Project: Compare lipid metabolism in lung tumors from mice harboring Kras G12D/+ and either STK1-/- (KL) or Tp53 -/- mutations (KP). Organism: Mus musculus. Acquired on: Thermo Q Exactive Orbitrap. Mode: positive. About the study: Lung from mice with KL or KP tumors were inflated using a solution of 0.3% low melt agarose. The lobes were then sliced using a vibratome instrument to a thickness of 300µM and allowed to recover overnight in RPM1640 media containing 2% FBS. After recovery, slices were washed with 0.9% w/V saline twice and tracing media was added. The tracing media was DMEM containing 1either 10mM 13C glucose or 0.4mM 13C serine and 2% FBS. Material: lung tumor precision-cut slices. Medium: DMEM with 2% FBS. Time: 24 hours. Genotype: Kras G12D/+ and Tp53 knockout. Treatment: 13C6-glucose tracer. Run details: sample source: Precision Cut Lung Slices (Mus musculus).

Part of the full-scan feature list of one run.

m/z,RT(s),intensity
607.565,716,1.1e6
763.506,716,1.0e6
1509.099,716,8.1e5
575.503,716,4.9e6
842.625,716,4.7e6
1453.130,716,4.2e6
1432.035,716,2.3e6
885.609,716,1.8e6
838.558,716,1.2e6
887.617,716,7.7e5
710.511,717,3.9e6
648.495,717,3.0e6
883.602,717,2.1e6
738.504,717,1.9e6
750.532,717,1.8e6
800.578,717,1.7e6
726.533,717,1.1e6
730.537,717,1.1e6
886.785,717,9.1e5
578.513,717,7.9e5
1548.099,717,2.7e6
754.574,717,2.5e6
882.600,717,2.0e6
1488.041,717,9.6e5
1572.103,717,8.5e5
818.624,717,8.1e5
793.591,718,6.6e6
1551.110,718,3.0e6
730.574,718,1.7e6
699.515,718,8.6e5
1448.065,718,8.0e5
833.637,718,7.8e5
1466.047,718,6.5e5
1594.160,718,6.5e6
1528.110,718,2.6e6
700.571,718,1.9e6
830.567,718,1.7e6
1575.113,718,1.4e6
743.606,718,1.2e6
781.621,718,1.1e6
712.526,718,1.1e6
770.568,718,1.0e6
886.613,718,8.5e5
1512.171,718,8.5e5
1644.174,718,6.8e5
551.503,718,6.5e5
768.589,719,5.9e6
1619.171,719,4.3e6
1549.170,719,4.1e6
1507.139,719,4.0e6
1616.159,719,2.4e6
1477.136,719,2.2e6
1536.171,719,1.4e6
899.779,719,1.3e6
1498.122,719,1.1e6
876.773,719,9.2e5
926.807,719,7.8e5
1533.156,719,3.3e6
924.802,719,2.7e6
1482.046,719,2.2e6
1557.153,719,1.6e6
627.534,719,1.3e6
650.511,719,1.2e6
775.545,719,1.1e6
1485.060,719,1.1e6
778.573,719,1.0e6
773.580,719,9.9e5
842.580,719,9.9e5
804.573,719,8.1e5
997.795,719,6.7e5
704.522,720,2.6e6
1529.120,720,2.3e6
1506.051,720,1.7e6
1577.121,720,1.7e6
1187.750,720,1.2e6
831.570,720,1.1e6
1574.112,720,1.0e6
1534.070,720,9.6e5
950.816,720,9.4e5
1645.182,720,8.3e5
603.534,720,6.7e5
718.563,721,6.8e6
815.991,721,3.2e6
1553.122,721,3.0e6
522.597,721,1.9e6
625.518,721,1.8e6
1777.035,721,1.4e6
837.546,721,1.3e6
928.832,721,1.1e6
898.775,721,1.0e6
606.553,721,8.9e5
860.313,721,8.6e5
861.610,721,6.5e6
750.544,721,5.1e6
900.801,721,3.7e6
1265.845,721,2.4e6
1532.148,721,1.8e6
736.527,721,1.5e6
1478.139,721,1.4e6
931.842,721,1.2e6
726.543,721,1.1e6
1499.126,721,1.1e6
994.785,721,9.3e5
1580.138,721,7.6e5
889.020,722,4.7e6
849.763,722,3.1e6
1474.122,722,2.2e6
601.519,722,1.6e6
705.525,722,1.5e6
1533.068,722,1.4e6
868.641,722,1.1e6
1462.119,722,1.1e6
1532.068,722,9.3e5
711.558,722,8.7e5
531.462,722,8.1e5
858.600,722,6.3e6
512.197,722,5.4e6
632.509,722,2.9e6
920.769,722,2.6e6
657.234,722,2.6e6
719.604,722,2.6e6
923.779,722,2.5e6
906.790,722,2.5e6
780.589,722,1.6e6
974.749,722,1.6e6
902.028,722,1.5e6
1630.976,722,1.3e6
974.817,722,1.2e6
738.540,722,1.1e6
776.559,722,1.1e6
861.808,722,1.0e6
860.806,722,1.0e6
789.524,722,9.8e5
824.769,722,8.6e5
807.620,722,8.4e5
1194.817,723,1.9e6
1432.111,723,1.2e6
818.604,723,1.0e6
1291.861,723,8.7e5
1506.124,723,1.8e6
774.543,723,1.7e6
1578.166,723,1.6e6
829.502,723,1.3e6
556.529,724,2.4e6
1335.850,724,2.3e6
823.593,724,2.2e6
1574.146,724,2.1e6
728.602,724,1.3e6
1581.145,724,1.2e6
816.552,724,1.1e6
820.584,724,4.8e6
502.497,724,1.4e6
750.599,724,9.4e5
807.638,724,8.0e5
1408.073,725,2.6e6
676.527,725,2.4e6
1076.030,725,1.9e6
1483.136,725,1.2e6
560.500,725,1.2e6
1556.145,725,8.5e5
1465.168,725,4.2e6
1476.097,725,4.0e6
1466.109,725,3.1e6
778.536,726,1.2e6
752.556,726,9.7e5
744.601,726,7.3e6
757.644,726,1.3e6
706.574,726,9.2e5
742.593,727,7.6e6
1479.167,727,4.0e6
759.653,727,1.1e6
754.635,727,1.2e6
1496.048,728,1.9e6
755.639,728,1.4e6
610.183,728,1.8e6
796.583,729,6.8e6
1509.152,729,2.8e6
776.598,729,2.8e6
1532.142,729,2.1e6
753.632,729,2.0e6
1426.084,729,2.0e6
1429.093,729,1.9e6
1514.092,729,1.5e6
799.594,729,4.3e6
1550.183,729,1.5e6
1438.118,729,1.5e6
754.537,730,4.0e6
794.625,730,2.1e6
1465.113,730,1.7e6
820.738,730,1.4e6
1551.154,730,1.2e6
704.558,730,6.6e6
766.677,730,4.0e6
1510.158,730,2.4e6
1515.097,730,1.8e6
1508.147,730,1.3e6
777.600,730,9.3e5
1480.070,730,7.1e5
775.594,731,6.5e6
695.531,731,5.6e6
1490.092,731,4.8e6
1434.089,731,3.2e6
795.598,731,2.7e6
1467.099,731,2.2e6
731.541,731,1.1e6
583.508,732,5.4e6
753.552,732,4.6e6
862.672,732,3.8e6
1535.164,732,1.9e6
1416.042,732,1.7e6
1419.056,732,8.6e5
746.508,732,3.6e6
669.334,732,2.9e6
1424.047,733,6.3e6
1492.106,733,3.9e6
1481.162,733,3.2e6
1508.103,733,3.0e6
571.578,733,2.9e6
1498.062,733,1.8e6
1400.047,733,1.1e6
553.568,733,3.8e6
730.538,733,2.3e6
1517.115,733,1.4e6
822.600,733,1.4e6
1513.176,733,1.0e6
1464.114,734,3.1e6
1536.170,734,2.0e6
821.741,734,8.5e5
1452.066,734,3.0e6
1426.058,734,3.0e6
1534.117,734,2.3e6
1455.110,734,1.2e6
773.606,734,6.9e5
1552.167,735,4.6e6
773.627,735,3.3e6
780.553,735,9.4e5
1418.058,735,9.2e5
1583.194,735,7.9e5
771.620,735,3.0e6
658.524,735,1.0e6
564.534,736,2.9e6
769.612,736,2.2e6
585.524,736,2.1e6
1578.183,736,1.8e6
722.510,736,9.7e5
559.508,736,8.3e5
551.503,736,6.5e5
785.577,736,5.7e6
1481.123,736,4.5e6
1478.114,736,4.4e6
1442.057,736,3.7e6
1477.081,736,2.6e6
1427.063,736,1.5e6
777.641,736,1.5e6
1456.113,736,1.3e6
1570.177,737,5.9e6
546.524,737,3.2e6
1536.130,737,2.3e6
1468.073,737,2.2e6
731.578,737,1.6e6
801.609,737,1.4e6
1453.104,737,1.3e6
1437.070,737,1.1e6
524.466,737,8.3e5
730.556,737,3.0e6
1500.077,737,1.6e6
586.527,737,1.0e6
788.543,737,9.8e5
780.572,737,7.8e5
1554.180,738,7.4e6
813.546,738,1.2e6
1453.073,738,1.1e6
777.562,738,6.8e6
577.519,738,3.8e6
730.574,738,2.8e6
1509.171,738,2.0e6
522.524,738,1.9e6
1560.134,738,1.3e6
861.619,738,1.1e6
710.551,738,7.6e5
1476.073,739,3.2e6
772.524,739,2.1e6
704.577,739,1.7e6
1470.084,739,1.6e6
817.624,739,1.2e6
788.675,739,7.9e5
728.603,739,7.8e5
1563.199,739,1.3e6
1502.090,739,1.2e6
1132.772,739,1.2e6
1516.148,739,1.0e6
804.574,739,9.3e5
798.539,739,7.3e5
860.804,739,7.1e5
1568.162,740,3.4e6
688.527,740,2.6e6
521.456,740,1.2e6
705.590,740,7.9e5
918.687,740,7.1e5
1603.184,740,6.7e5
732.590,740,6.0e6
814.660,740,3.1e6
1538.141,740,1.6e6
611.539,740,1.1e6
605.550,740,9.3e5
1586.149,740,8.3e5
1588.205,740,7.9e5
1594.177,741,3.9e6
1587.153,741,1.7e6
1516.074,741,1.4e6
1552.126,741,1.3e6
1526.113,741,8.7e5
950.791,741,8.4e5
743.542,741,8.1e5
863.789,741,7.7e5
974.817,741,7.0e5
705.562,741,6.4e5
1569.164,741,3.2e6
804.590,741,2.4e6
800.558,741,1.6e6
1626.148,741,1.6e6
1608.212,741,1.2e6
1561.139,741,1.2e6
1542.088,741,1.1e6
1565.160,741,9.3e5
683.534,741,8.9e5
928.832,741,7.6e5
1505.128,741,7.4e5
876.773,741,7.1e5
854.780,741,6.3e5
795.627,742,7.3e6
745.621,742,5.3e6
798.599,742,3.1e6
872.760,742,2.7e6
633.519,742,1.6e6
856.581,742,1.5e6
814.534,742,1.4e6
630.508,742,1.4e6
802.625,742,1.3e6
1539.146,742,1.3e6
1312.854,742,1.3e6
690.543,742,1.1e6
1472.096,742,8.5e5
828.610,742,7.7e5
908.797,742,6.8e5
762.543,743,5.2e6
552.534,743,2.2e6
1580.201,743,2.1e6
704.559,743,1.7e6
862.785,743,1.6e6
1530.132,743,1.1e6
1527.115,743,1.1e6
1668.194,743,1.1e6
732.695,743,1.0e6
1584.099,743,9.1e5
680.524,743,8.1e5
975.820,743,7.4e5
1590.221,743,6.9e5
1547.177,743,7.3e6
1571.179,743,5.7e6
534.524,743,3.1e6
1644.192,743,2.9e6
1602.146,743,2.7e6
1604.205,743,1.9e6
1518.087,743,1.7e6
651.534,743,1.6e6
1544.162,744,5.9e6
832.582,744,3.3e6
1311.851,744,1.2e6
1354.893,744,1.1e6
1607.209,744,1.1e6
1564.206,744,9.0e5
951.820,744,7.4e5
864.683,744,7.2e5
1492.072,744,1.3e6
1521.104,744,1.2e6
931.843,744,6.8e5
1486.161,744,6.6e5
1338.869,745,2.9e6
1560.096,745,2.5e6
1494.086,745,2.2e6
820.621,745,6.4e6
750.590,745,6.2e6
1535.173,745,1.9e6
1561.183,745,1.5e6
1355.895,745,8.5e5
1540.200,745,7.2e5
721.581,746,7.2e6
780.590,746,5.2e6
860.615,746,2.6e6
790.535,746,2.6e6
1537.183,746,2.2e6
1502.112,746,1.8e6
1493.077,746,1.3e6
1488.173,746,9.7e5
1453.140,746,4.4e6
1466.145,746,2.2e6
730.614,746,1.8e6
1553.169,746,1.3e6
724.593,746,1.3e6
